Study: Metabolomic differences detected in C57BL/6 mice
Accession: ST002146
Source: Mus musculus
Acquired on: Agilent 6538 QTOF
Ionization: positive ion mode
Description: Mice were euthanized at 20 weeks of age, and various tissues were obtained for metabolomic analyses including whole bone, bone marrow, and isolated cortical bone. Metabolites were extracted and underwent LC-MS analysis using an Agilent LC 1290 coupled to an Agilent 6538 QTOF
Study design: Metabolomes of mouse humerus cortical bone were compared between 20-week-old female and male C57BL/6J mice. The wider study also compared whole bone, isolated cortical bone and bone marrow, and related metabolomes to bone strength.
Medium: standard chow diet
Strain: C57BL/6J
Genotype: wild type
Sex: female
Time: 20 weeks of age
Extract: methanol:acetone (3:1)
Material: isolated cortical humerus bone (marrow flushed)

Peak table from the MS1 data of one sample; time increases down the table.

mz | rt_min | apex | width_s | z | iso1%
132.928 | 7.41 | 1.8e3 | 40 | - | -
289.119 | 7.41 | 1.6e3 | 83 | - | -
254.860 | 7.41 | 1.5e3 | 20 | - | -
806.556 | 7.41 | 1.5e3 | 54 | - | -
400.264 | 7.41 | 1.3e3 | 14 | - | -
114.914 | 7.43 | 7.9e3 | 53 | - | -
162.916 | 7.43 | 6.3e3 | 89 | - | -
197.891 | 7.43 | 2.5e3 | 59 | - | -
130.998 | 7.43 | 1.8e3 | 57 | - | -
651.526 | 7.43 | 1.3e3 | 29 | - | -
222.854 | 7.45 | 2.1e3 | 27 | - | -
152.901 | 7.45 | 2.0e3 | 48 | - | -
243.893 | 7.45 | 1.6e3 | 41 | - | -
151.935 | 7.48 | 1.6e3 | 23 | - | -
399.298 | 7.48 | 1.3e3 | 10 | - | -
140.915 | 7.50 | 4.7e3 | 53 | - | -
453.164 | 7.50 | 1.7e3 | 90 | - | -
670.365 | 7.52 | 6.2e3 | 8 | 2 | 51
150.933 | 7.52 | 2.0e3 | 69 | - | -
399.763 | 7.52 | 1.8e3 | 18 | - | -
292.869 | 7.52 | 1.7e3 | 23 | - | -
678.357 | 7.52 | 1.6e3 | 10 | - | -
677.352 | 7.52 | 1.5e3 | 12 | - | -
793.552 | 7.52 | 1.5e3 | 10 | - | -
318.871 | 7.55 | 3.1e3 | 56 | - | -
667.891 | 7.55 | 2.7e3 | 8 | 2 | 78
149.940 | 7.55 | 2.2e3 | 8 | - | -
836.660 | 7.55 | 1.7e3 | 31 | - | -
334.841 | 7.55 | 1.5e3 | 35 | - | -
308.841 | 7.55 | 1.4e3 | 67 | - | -
141.953 | 7.57 | 5.9e3 | 46 | - | -
837.666 | 7.57 | 1.9e3 | 26 | - | -
837.676 | 7.59 | 2.1e3 | 12 | - | -
215.921 | 7.59 | 1.6e3 | 26 | - | -
200.039 | 7.59 | 1.6e3 | 20 | - | -
185.058 | 7.61 | 3.5e3 | 41 | - | -
153.064 | 7.61 | 3.1e3 | 15 | - | -
379.243 | 7.61 | 1.5e3 | 12 | - | -
425.303 | 7.64 | 3.5e3 | 7 | - | -
248.049 | 7.64 | 1.6e3 | 29 | - | -
195.875 | 7.64 | 1.4e3 | 41 | - | -
699.369 | 7.64 | 1.3e3 | 11 | - | -
130.084 | 7.66 | 9.9e3 | 52 | - | -
116.970 | 7.66 | 2.2e3 | 12 | - | -
157.075 | 7.66 | 1.5e3 | 34 | - | -
242.131 | 7.66 | 1.4e3 | 15 | - | -
793.542 | 7.66 | 1.4e3 | 23 | - | -
143.995 | 7.68 | 6.1e3 | 95 | - | -
125.984 | 7.68 | 4.7e3 | 54 | - | -
205.905 | 7.68 | 4.2e3 | 120 | - | -
288.918 | 7.68 | 2.2e3 | 119 | - | -
103.127 | 7.68 | 1.3e3 | 14 | - | -
469.252 | 7.70 | 4.4e3 | 8 | 3 | 72
191.072 | 7.70 | 3.9e3 | 46 | - | -
108.957 | 7.70 | 3.1e3 | 10 | - | -
168.111 | 7.73 | 3.8e3 | 42 | - | -
692.378 | 7.73 | 3.8e3 | 8 | 2 | 73
415.746 | 7.73 | 1.6e3 | 33 | - | -
166.128 | 7.75 | 4.1e3 | 59 | - | -
200.034 | 7.75 | 1.9e3 | 12 | - | -
192.908 | 7.75 | 1.6e3 | 31 | - | -
186.898 | 7.75 | 1.6e3 | 65 | - | -
705.582 | 7.75 | 1.3e3 | 33 | - | -
107.947 | 7.77 | 6.4e3 | 159 | - | -
178.884 | 7.77 | 4.2e3 | 31 | - | -
126.101 | 7.77 | 4.0e3 | 49 | - | -
756.540 | 7.77 | 2.0e3 | 37 | - | -
349.176 | 7.77 | 1.4e3 | 34 | - | -
231.905 | 7.79 | 5.4e3 | 108 | - | -
427.824 | 7.79 | 1.5e3 | 23 | - | -
149.935 | 7.82 | 1.6e3 | 27 | - | -
282.902 | 7.82 | 1.5e3 | 40 | - | -
463.259 | 7.82 | 1.5e3 | 14 | - | -
425.805 | 7.82 | 1.4e3 | 15 | - | -
170.087 | 7.84 | 7.3e3 | 46 | - | -
220.854 | 7.84 | 3.1e3 | 11 | - | -
285.089 | 7.84 | 1.9e3 | 19 | - | -
161.977 | 7.84 | 1.9e3 | 5 | - | -
253.042 | 7.84 | 1.4e3 | 27 | - | -
227.111 | 7.86 | 1.8e3 | 23 | - | -
139.984 | 7.86 | 1.7e3 | 59 | - | -
121.964 | 7.86 | 1.5e3 | 71 | - | -
757.545 | 7.86 | 1.4e3 | 42 | - | -
483.927 | 7.89 | 4.0e3 | 10 | 3 | 106
189.154 | 7.89 | 1.9e3 | 19 | - | -
437.190 | 7.89 | 1.3e3 | 15 | - | -
714.394 | 7.91 | 2.2e3 | 10 | 2 | 114
184.883 | 7.91 | 2.1e3 | 63 | - | -
189.158 | 7.91 | 1.7e3 | 19 | - | -
262.129 | 7.91 | 1.5e3 | 10 | - | -
245.013 | 7.93 | 4.6e3 | 26 | - | -
292.875 | 7.93 | 1.9e3 | 14 | - | -
208.986 | 7.93 | 1.5e3 | 29 | - | -
385.281 | 7.93 | 1.5e3 | 8 | - | -
833.946 | 7.93 | 1.3e3 | 20 | - | -
141.134 | 7.93 | 1.3e3 | 42 | - | -
120.933 | 7.95 | 8.5e3 | 26 | - | -
123.962 | 7.95 | 6.4e3 | 8 | - | -
192.864 | 7.95 | 1.4e3 | 20 | - | -
280.020 | 7.95 | 1.3e3 | 27 | - | -
